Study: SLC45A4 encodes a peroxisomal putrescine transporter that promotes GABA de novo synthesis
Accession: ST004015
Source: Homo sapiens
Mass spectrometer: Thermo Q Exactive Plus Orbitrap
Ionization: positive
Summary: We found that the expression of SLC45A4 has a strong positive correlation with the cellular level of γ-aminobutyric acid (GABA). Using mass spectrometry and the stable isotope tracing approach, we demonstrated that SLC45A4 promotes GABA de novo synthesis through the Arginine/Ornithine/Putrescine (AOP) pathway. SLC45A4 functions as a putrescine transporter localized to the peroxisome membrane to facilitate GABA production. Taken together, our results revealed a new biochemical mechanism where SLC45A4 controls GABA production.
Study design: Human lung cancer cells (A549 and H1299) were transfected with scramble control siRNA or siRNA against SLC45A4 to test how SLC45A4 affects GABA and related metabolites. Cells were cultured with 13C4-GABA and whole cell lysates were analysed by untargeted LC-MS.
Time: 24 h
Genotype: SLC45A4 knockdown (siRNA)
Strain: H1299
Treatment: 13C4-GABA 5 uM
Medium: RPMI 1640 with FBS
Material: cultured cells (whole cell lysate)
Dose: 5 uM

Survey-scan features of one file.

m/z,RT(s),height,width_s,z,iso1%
275.098,353,6.7e4,8,-,-
246.028,353,4.5e4,6,-,-
202.026,354,4.4e4,33,-,-
183.032,354,6.3e4,43,-,-
218.094,354,5.0e4,9,-,-
273.189,354,5.0e4,110,-,-
242.052,354,1.9e5,40,-,-
234.071,354,1.2e5,7,-,-
118.093,355,9.2e4,10,-,-
307.062,355,6.1e4,31,-,-
167.964,355,5.1e4,39,-,-
214.987,355,4.8e4,35,-,-
103.087,355,3.8e4,2,-,-
158.996,355,2.5e5,38,-,-
117.068,355,9.4e4,2,-,-
97.992,355,6.2e4,39,-,-
141.998,355,4.8e4,36,-,-
90.099,355,1.8e5,10,-,-
139.988,355,1.2e5,41,-,-
227.069,355,1.0e5,41,-,-
353.032,355,5.3e4,6,-,-
394.009,355,3.7e4,4,-,-
167.154,355,3.1e4,3,-,-
112.979,356,6.0e4,39,-,-
122.096,356,4.1e4,236,-,-
127.123,356,3.1e4,28,-,-
95.077,356,2.6e5,24,-,-
137.101,356,2.5e5,10,-,-
198.061,356,1.2e5,8,-,-
296.041,356,5.1e4,6,-,-
207.078,356,3.9e4,31,-,-
241.154,356,3.8e4,3,-,-
152.128,356,3.1e4,2,-,-
208.990,356,1.9e5,43,-,-
271.199,356,1.0e5,6,-,-
208.075,356,5.3e4,40,-,-
141.983,356,4.9e4,38,-,-
99.056,356,4.6e4,235,-,-
132.121,356,4.6e4,15,-,-
94.071,356,3.9e4,27,-,-
186.043,357,1.4e5,38,-,-
176.996,357,1.2e5,38,-,-
159.970,357,9.0e4,41,-,-
277.047,357,6.8e4,6,-,-
287.220,357,4.3e4,238,-,-
378.031,357,3.6e4,5,-,-
91.106,357,3.2e4,5,-,-
185.045,357,1.2e5,34,-,-
119.077,357,1.0e5,10,-,-
232.011,357,6.6e4,8,-,-
131.082,357,5.4e4,15,-,-
312.979,357,3.2e4,4,-,-
222.112,357,6.9e4,41,-,-
202.000,357,6.1e4,42,-,-
102.055,357,5.0e4,64,-,-
258.082,357,4.8e4,8,-,-
220.043,357,4.4e4,5,-,-
240.167,357,3.9e4,7,-,-
162.907,357,3.7e4,9,-,-
571.930,357,3.5e4,6,-,-
258.039,357,3.3e4,5,-,-
239.087,358,1.6e5,9,-,-
476.285,358,1.3e5,8,1,34
125.025,358,7.4e4,38,-,-
237.944,358,4.7e4,42,-,-
300.234,358,3.9e4,4,-,-
91.053,358,3.9e4,12,-,-
202.019,358,3.4e4,6,-,-
247.128,358,7.8e4,7,-,-
484.325,358,5.9e4,8,-,-
329.101,358,4.6e4,4,-,-
293.195,358,3.6e4,7,-,-
251.046,358,3.1e4,2,-,-
219.017,358,7.8e4,32,-,-
87.092,358,7.2e4,44,-,-
248.169,358,4.0e4,50,-,-
422.289,358,3.7e4,4,-,-
406.160,358,3.6e4,2,-,-
140.107,358,3.4e4,5,-,-
85.042,358,3.2e4,3,-,-
222.079,359,2.4e5,8,-,-
139.123,359,1.1e5,38,-,-
164.141,359,1.0e5,8,-,-
274.059,359,9.0e4,9,-,-
282.100,359,5.1e4,8,-,-
76.076,359,3.8e4,27,-,-
222.185,359,3.6e4,6,-,-
263.106,359,1.7e5,8,-,-
407.165,359,1.7e5,7,-,-
391.188,359,8.8e4,6,-,-
121.087,359,7.7e4,8,-,-
166.135,359,5.1e4,9,-,-
201.001,359,4.7e4,8,-,-
256.068,359,4.3e4,7,-,-
472.072,359,4.2e4,4,-,-
140.999,359,3.7e4,3,-,-
129.128,359,2.1e5,7,-,-
170.154,359,8.2e4,8,-,-
157.097,359,7.2e4,9,-,-
143.081,359,4.3e4,237,-,-
429.147,359,4.1e4,6,-,-
117.087,359,3.4e4,18,-,-
80.050,359,3.4e4,30,-,-
172.112,359,3.2e4,3,-,-
117.068,360,2.1e5,7,-,-
415.206,360,9.5e4,6,-,-
85.077,360,7.2e4,69,-,-
206.102,360,6.9e4,8,-,-
232.657,360,5.8e4,38,-,-
193.150,360,5.5e4,12,-,-
399.229,360,5.0e4,6,-,-
128.107,360,4.3e4,10,-,-
120.102,360,4.2e4,45,-,-
465.080,360,3.9e4,5,-,-
138.052,360,3.8e4,5,-,-
187.120,360,2.1e5,6,-,-
159.659,360,4.0e4,10,-,-
98.060,360,3.2e4,8,-,-
100.087,360,8.8e4,42,-,-
158.972,360,7.6e4,38,-,-
167.142,360,4.9e4,7,-,-
554.904,360,3.2e4,3,-,-
235.628,360,3.2e4,3,-,-
134.117,361,1.2e5,62,-,-
77.100,361,6.9e4,8,-,-
114.055,361,6.2e4,11,-,-
116.110,361,5.8e4,9,-,-
489.155,361,4.8e4,7,-,-
235.012,361,4.3e4,14,-,-
417.229,361,4.1e4,2,-,-
294.106,361,3.9e4,6,-,-
293.106,361,3.7e4,5,-,-
322.196,361,3.6e4,5,-,-
202.019,361,3.5e4,2,-,-
234.169,361,3.4e4,9,-,-
174.123,361,3.1e4,2,-,-
291.252,361,3.1e4,5,-,-
354.169,361,1.2e5,3,-,-
374.105,361,1.0e5,7,-,-
362.210,361,7.0e4,3,-,-
336.103,361,6.8e4,6,-,-
450.091,361,6.3e4,6,-,-
128.125,361,4.1e4,7,-,-
114.066,361,3.6e4,40,-,-
258.169,361,3.1e4,8,-,-
278.122,361,1.3e5,6,-,-
390.070,361,1.2e5,7,-,-
297.158,361,1.1e5,5,-,-
284.163,361,1.1e5,4,-,-
298.107,361,1.0e5,7,-,-
194.117,361,1.0e5,164,-,-
464.307,361,9.2e4,5,-,-
374.092,361,8.4e4,6,-,-
195.624,361,6.0e4,6,-,-
116.031,361,5.8e4,8,-,-
408.309,361,5.5e4,10,-,-
180.995,361,5.1e4,31,-,-
320.656,361,4.8e4,3,-,-
90.055,361,4.8e4,72,-,-
157.079,361,4.3e4,6,-,-
147.121,361,4.1e4,12,-,-
223.173,361,4.1e4,259,-,-
98.072,361,3.9e4,96,-,-
505.133,361,3.6e4,6,-,-
127.123,361,3.4e4,4,-,-
352.123,362,2.6e5,7,-,-
333.129,362,2.5e5,7,-,-
275.118,362,1.3e5,7,-,-
484.224,362,1.3e5,5,-,-
215.110,362,1.0e5,4,-,-
104.071,362,9.1e4,51,-,-
425.208,362,9.1e4,4,-,-
115.087,362,6.8e4,106,-,-
351.117,362,5.5e4,6,-,-
469.252,362,4.3e4,3,-,-
206.138,362,4.1e4,74,-,-
391.043,362,4.0e4,4,-,-
211.012,362,2.1e5,10,-,-
239.665,362,1.5e5,7,-,-
270.639,362,5.5e4,3,-,-
278.130,362,4.0e4,9,-,-
257.143,362,3.9e4,2,-,-
233.621,362,3.8e4,3,-,-
392.190,362,3.3e4,2,-,-
156.149,362,3.2e4,2,-,-
291.096,362,2.2e5,8,-,-
112.112,362,1.2e5,35,-,-
392.027,362,7.0e4,6,-,-
309.671,362,5.2e4,3,-,-
196.619,362,4.9e4,7,-,-
113.071,362,4.5e4,242,-,-
257.099,362,3.7e4,2,-,-
75.100,362,3.2e4,3,-,-
129.139,363,2.8e5,34,-,-
195.152,363,7.6e4,7,-,-
145.097,363,6.3e4,49,-,-
332.123,363,5.0e4,7,-,-
167.106,363,4.1e4,3,-,-
125.107,363,3.5e4,7,-,-
155.154,363,3.2e4,4,-,-
